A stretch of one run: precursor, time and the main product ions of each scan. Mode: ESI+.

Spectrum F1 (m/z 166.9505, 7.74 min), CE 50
mz,intensity
47.5665,999
51.7983,981
56.7524,871
61.9760,836
70.4357,765
89.7855,777
117.6242,926
122.6440,949

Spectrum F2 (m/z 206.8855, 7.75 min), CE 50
mz,intensity
51.8945,36
122.9244,999
133.2132,39

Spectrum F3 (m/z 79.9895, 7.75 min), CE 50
mz,intensity
43.0839,873
71.1234,999
74.2288,843

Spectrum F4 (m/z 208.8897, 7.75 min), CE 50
mz,intensity
50.7248,78
54.2623,72
92.1051,80
122.9248,667
124.9224,999
129.2417,69
137.3909,78

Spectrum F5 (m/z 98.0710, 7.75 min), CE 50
mz,intensity
49.2332,999
61.9718,939

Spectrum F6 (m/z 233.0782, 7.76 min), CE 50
mz,intensity
62.4533,943
70.7987,753
71.4697,999
108.8922,767
138.6148,802
153.6714,750

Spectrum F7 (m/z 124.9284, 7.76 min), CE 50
mz,intensity
40.9612,999
46.9654,10

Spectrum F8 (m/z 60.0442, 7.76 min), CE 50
mz,intensity
43.0178,363
60.0443,999

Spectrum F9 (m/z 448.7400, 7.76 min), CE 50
mz,intensity
132.9418,756
134.8219,859
134.9434,899
136.1043,851
422.3840,999

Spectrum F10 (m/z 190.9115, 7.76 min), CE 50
mz,intensity
48.9020,877
57.6644,859
61.4448,937
62.3028,999
70.7841,855
71.5209,866
79.6963,983
128.8181,954

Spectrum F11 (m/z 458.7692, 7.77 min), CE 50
mz,intensity
122.9243,999
206.8857,220

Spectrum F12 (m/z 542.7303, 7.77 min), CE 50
mz,intensity
122.9243,999
206.8856,390
290.8463,26

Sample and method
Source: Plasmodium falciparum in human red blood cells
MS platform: Thermo Orbitrap Exploris 240
Sample: health: infected; time: 8 h; dose: 41 µM; strain: PfD7-GFP; material: red blood cells; chromatography: HILIC; Atlantis Premier BEH Z-HILIC (100 x 2.1mm, 1.7um)
Dataset: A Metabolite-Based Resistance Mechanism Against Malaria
